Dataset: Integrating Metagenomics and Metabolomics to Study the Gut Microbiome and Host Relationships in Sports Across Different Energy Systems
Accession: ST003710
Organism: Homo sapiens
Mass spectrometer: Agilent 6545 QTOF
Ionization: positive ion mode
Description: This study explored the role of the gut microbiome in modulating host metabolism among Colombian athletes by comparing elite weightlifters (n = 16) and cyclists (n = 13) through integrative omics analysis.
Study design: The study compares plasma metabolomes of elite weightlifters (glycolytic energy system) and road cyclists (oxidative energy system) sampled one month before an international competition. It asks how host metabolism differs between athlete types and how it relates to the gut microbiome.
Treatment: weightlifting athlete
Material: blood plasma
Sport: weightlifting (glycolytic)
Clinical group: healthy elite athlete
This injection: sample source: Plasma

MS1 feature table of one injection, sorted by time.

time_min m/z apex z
18.00 773.652 2.1e3 -
18.00 494.713 1.9e3 -
18.00 339.163 1.3e3 -
18.02 118.967 4.8e3 -
18.02 93.956 3.1e3 -
18.02 493.714 2.5e3 -
18.02 868.510 2.1e3 -
18.02 841.492 1.7e3 -
18.02 800.581 1.7e3 -
18.02 900.502 1.6e3 1
18.03 526.330 2.0e3 -
18.03 629.380 1.7e3 -
18.03 856.585 1.5e3 -
18.03 880.531 1.4e3 -
18.03 903.480 1.2e3 -
18.05 96.938 2.8e3 -
18.05 813.547 2.6e3 -
18.05 114.956 2.3e3 -
18.05 279.093 1.5e3 -
18.05 891.505 1.5e3 -
18.05 888.558 1.3e3 -
18.07 504.347 2.7e3 -
18.07 76.933 2.0e3 -
18.07 715.578 1.7e3 -
18.07 909.512 1.5e3 -
18.07 216.912 1.3e3 -
18.07 877.491 1.3e3 -
18.07 57.943 1.2e3 -
18.07 960.424 1.2e3 -
18.08 506.361 2.2e3 -
18.08 77.039 2.0e3 -
18.08 104.953 1.7e3 -
18.08 419.316 1.6e3 -
18.08 706.584 1.4e3 -
18.08 533.458 1.3e3 -
18.10 103.955 2.0e3 -
18.10 406.329 1.9e3 -
18.10 102.092 1.7e3 -
18.10 795.060 1.4e3 -
18.10 89.934 1.2e3 -
18.12 864.494 3.9e3 1
18.12 859.500 2.8e3 -
18.12 119.086 2.0e3 -
18.12 100.968 1.8e3 -
18.12 86.993 1.6e3 -
18.12 904.523 1.5e3 -
18.12 122.054 1.4e3 -
18.12 584.930 1.4e3 -
18.12 984.420 1.2e3 -
18.12 227.200 1.2e3 -
18.13 571.430 6.6e3 -
18.13 68.982 2.7e3 -
18.13 661.529 2.5e3 -
18.13 850.546 2.1e3 -
18.13 137.964 1.7e3 -
18.13 867.509 1.6e3 -
18.15 595.494 2.8e3 1
18.15 107.086 2.2e3 -
18.15 67.998 2.0e3 -
18.15 105.070 1.8e3 -
18.15 662.534 1.8e3 -
18.15 720.576 1.5e3 -
18.15 121.101 1.3e3 -
18.15 874.467 1.3e3 -
18.15 71.086 1.3e3 -
18.15 878.493 1.2e3 -
18.15 585.377 1.2e3 -
18.17 224.128 3.9e3 -
18.17 75.936 1.5e3 -
18.17 627.536 1.5e3 -
18.17 175.149 1.2e3 -
18.18 76.943 2.4e3 -
18.18 99.935 1.8e3 -
18.18 141.113 1.5e3 -
18.18 875.467 1.4e3 -
18.18 161.133 1.2e3 -
18.18 303.218 1.2e3 -
18.20 571.931 4.0e3 -
18.20 343.194 2.0e3 -
18.20 877.467 1.4e3 -
18.20 866.526 1.3e3 -
18.20 133.101 1.3e3 -
18.22 281.248 7.0e3 -
18.22 80.940 3.8e3 -
18.22 299.259 2.1e3 -
18.22 279.232 2.0e3 -
18.22 317.270 1.5e3 -
18.22 97.101 1.5e3 -
18.22 850.468 1.3e3 -
18.22 149.059 1.3e3 -
18.23 617.476 2.4e3 1
18.23 114.091 1.8e3 -
18.23 576.474 1.3e3 -
18.23 92.903 1.2e3 -
18.25 99.925 3.3e3 -
18.25 284.295 2.5e3 -
18.25 253.253 2.3e3 -
18.25 575.466 2.2e3 -
18.25 123.117 1.7e3 -
18.25 83.930 1.6e3 -
18.25 410.761 1.5e3 2
18.25 747.577 1.4e3 -
18.25 876.467 1.3e3 -
18.25 101.957 1.3e3 -
18.27 84.938 2.9e3 -
18.27 107.049 2.8e3 -
18.27 101.949 2.8e3 -
18.27 165.055 1.6e3 -
18.27 184.885 1.4e3 -
18.27 117.959 1.4e3 -
18.27 133.930 1.2e3 -
18.28 549.419 1.5e3 -
18.28 282.252 1.3e3 -
18.28 258.863 1.3e3 -
18.30 865.495 1.5e3 -
18.30 884.438 1.2e3 -
18.31 135.044 4.3e3 -
18.33 67.935 2.9e3 -
18.33 86.939 2.1e3 -
18.33 69.070 1.2e3 -
18.33 104.953 1.2e3 -
18.35 98.951 2.6e3 -
18.35 101.940 2.5e3 -
18.35 156.890 2.3e3 -
18.35 909.438 1.6e3 1
18.36 122.054 1.6e3 -
18.40 302.020 6.3e3 -
18.40 140.951 2.5e3 -
18.40 243.007 2.4e3 -
18.40 885.439 1.8e3 -
18.40 907.437 1.8e3 1
18.40 883.436 1.3e3 -
18.40 866.496 1.3e3 -
18.43 927.494 1.3e3 -
18.43 101.961 1.2e3 -
18.46 112.099 2.6e3 -
18.48 346.009 3.0e3 -
18.48 222.113 1.2e3 -
18.48 899.496 1.2e3 -
18.51 114.948 1.9e3 -
18.53 88.942 1.2e3 -
18.55 105.946 1.3e3 -
18.55 82.945 1.2e3 -
18.56 117.935 5.5e3 -
18.60 102.947 2.4e3 -
18.61 81.946 1.3e3 -
18.63 72.954 7.1e3 -
18.63 80.993 1.4e3 -
18.66 375.790 1.2e3 -
18.66 117.958 1.1e3 -
18.68 400.936 1.3e3 -
18.71 102.013 1.3e3 -
18.79 96.961 2.5e3 -
18.81 90.957 3.2e3 -
18.83 307.799 1.7e3 -
18.86 73.953 2.9e3 -
18.86 88.942 1.9e3 -
18.88 262.857 1.7e3 -
18.88 90.903 1.6e3 -
18.89 83.940 2.0e3 -
18.89 81.947 1.7e3 -
18.91 205.859 2.1e3 -
18.91 451.714 1.4e3 -
18.91 79.007 1.2e3 -
18.91 168.925 1.2e3 -
18.91 347.817 1.2e3 -
18.93 334.786 1.2e3 -
18.94 107.950 2.3e3 -
18.94 406.791 2.3e3 -
18.94 379.784 1.7e3 -
18.94 126.955 1.2e3 -
18.96 451.789 4.1e3 -
18.96 424.832 2.3e3 -
18.96 251.810 2.2e3 -
18.96 512.821 1.2e3 -
18.97 101.949 1.4e3 -
18.97 128.972 1.2e3 -
18.99 69.934 3.3e3 -
18.99 217.860 1.8e3 -
18.99 471.795 1.7e3 -
18.99 597.644 1.4e3 -
19.01 128.951 8.0e3 -
19.01 100.932 3.3e3 -
19.01 525.714 1.7e3 -
19.02 316.796 2.0e3 -
19.02 364.791 1.9e3 -
19.04 453.824 2.0e3 -
19.04 141.958 1.3e3 -
19.04 189.865 1.3e3 -
19.04 671.644 1.2e3 -
19.06 144.867 2.4e3 -
19.06 361.794 2.2e3 -
19.06 365.790 1.4e3 -
19.06 244.866 1.2e3 -
19.09 88.941 3.1e3 -
19.09 74.953 2.8e3 -
19.09 409.789 1.7e3 -
19.09 121.064 1.3e3 -
19.09 319.794 1.3e3 -
19.09 284.806 1.2e3 -
19.11 105.945 2.7e3 -
19.11 480.716 2.6e3 -
19.12 177.885 1.4e3 -
19.12 102.955 1.2e3 -
19.14 230.890 1.5e3 -
19.14 97.963 1.3e3 -
19.16 71.948 5.2e3 -
19.19 113.975 1.4e3 -
19.21 379.833 1.6e3 -
19.26 118.943 5.3e3 -
19.26 91.948 2.1e3 -
19.30 112.956 3.0e3 -
19.30 90.974 2.5e3 -
19.30 67.998 1.8e3 -
19.30 131.974 1.5e3 -
19.34 167.918 1.4e3 -
19.34 75.973 1.4e3 -
19.34 177.883 1.2e3 -
19.35 81.947 3.2e3 -
19.35 103.940 2.4e3 -
19.37 175.869 1.2e3 -
19.39 202.872 1.7e3 -
19.39 106.953 1.3e3 -
19.39 114.966 1.2e3 -
19.40 218.867 6.3e3 1
19.40 88.959 2.6e3 -
19.40 109.944 2.2e3 -
19.40 170.867 1.3e3 -
19.42 73.954 4.6e3 -
19.42 235.870 4.0e3 -
19.42 160.862 1.7e3 -
19.42 244.867 1.7e3 -
19.44 101.951 1.5e3 -
19.44 86.945 1.4e3 -
19.45 100.948 5.4e3 -
19.45 178.872 3.5e3 -
19.45 324.802 1.6e3 -
19.45 435.719 1.2e3 -
19.47 179.880 7.5e3 -
19.47 161.870 6.5e3 -
19.47 86.937 4.1e3 -
19.47 87.944 2.5e3 -
19.47 70.951 1.7e3 -
19.47 125.927 1.5e3 -
19.47 104.948 1.2e3 -
19.49 177.864 4.5e3 -
19.49 79.942 4.1e3 -
19.49 105.954 3.2e3 -
19.49 81.963 1.7e3 -
19.49 177.885 1.4e3 -
19.49 159.875 1.3e3 -
19.50 56.943 6.0e3 -
19.50 130.966 4.7e3 -
19.50 162.878 4.7e3 -
19.50 115.943 4.1e3 -
19.50 122.964 3.0e3 -
19.50 74.945 2.1e3 -
19.50 190.886 1.5e3 -
19.50 159.855 1.5e3 -
19.50 111.968 1.5e3 -
19.52 91.955 4.3e3 -
19.52 312.802 2.4e3 -
19.52 101.941 2.0e3 -
19.52 507.726 1.3e3 -
19.52 98.952 1.2e3 -
19.52 279.806 1.2e3 -
19.54 208.883 4.7e3 -
19.54 197.890 2.6e3 -
19.54 97.932 2.5e3 -
19.54 296.807 1.8e3 -
19.54 284.808 1.3e3 -
19.55 509.719 4.8e3 1
19.55 88.942 4.2e3 -
19.55 188.877 2.6e3 -
19.55 334.836 2.3e3 -
19.55 143.859 2.1e3 -
19.55 101.949 1.8e3 -
19.57 88.952 7.8e3 -
19.57 195.875 1.6e3 -
19.57 106.962 1.5e3 -
19.57 160.882 1.3e3 -
19.57 247.863 1.2e3 -
19.59 480.766 2.3e3 1
19.59 180.887 1.9e3 -
19.60 294.791 1.3e3 -
19.62 206.917 3.7e3 -
19.62 196.883 2.7e3 -
19.62 93.956 2.1e3 -
19.62 217.859 1.6e3 -
19.62 114.964 1.5e3 -
19.63 116.972 3.1e3 -
19.63 236.877 1.8e3 -
19.63 86.946 1.5e3 -
19.63 115.963 1.4e3 -
19.65 89.950 2.2e3 -
19.65 507.723 1.7e3 -
19.67 53.939 1.8e3 -
19.67 106.953 1.2e3 -
19.68 99.967 7.7e3 1
19.68 178.922 1.6e3 -
19.70 98.971 1.3e3 -
19.70 320.792 1.2e3 -
19.70 62.929 1.2e3 -
19.73 74.936 1.8e3 -
19.82 81.947 2.2e3 -
19.82 160.862 1.3e3 -
19.83 91.948 1.8e3 -
19.85 88.942 2.8e3 -
19.93 136.908 1.4e3 -
20.10 53.939 1.3e3 -
20.13 170.914 1.8e3 -
20.20 156.974 1.6e3 -
20.39 122.054 1.3e3 -
20.48 168.925 1.5e3 -
20.49 79.007 1.2e3 -
20.54 98.984 1.2e3 -
20.59 58.998 1.2e3 -
20.62 105.946 1.7e3 -
20.71 67.998 1.4e3 -
20.81 72.946 5.4e3 -
20.81 318.791 1.3e3 -
20.87 353.267 1.3e3 -
20.91 112.956 1.3e3 -
20.91 105.944 1.2e3 -
20.92 101.949 1.5e3 -
20.94 206.916 1.2e3 -
20.99 122.054 1.5e3 -
20.99 381.297 1.2e3 -
21.33 156.975 1.6e3 -
21.35 105.945 1.3e3 -
21.40 161.870 1.3e3 -
21.42 170.914 1.5e3 -
21.43 79.007 1.5e3 -
21.62 137.964 1.3e3 -
21.90 115.942 1.2e3 -
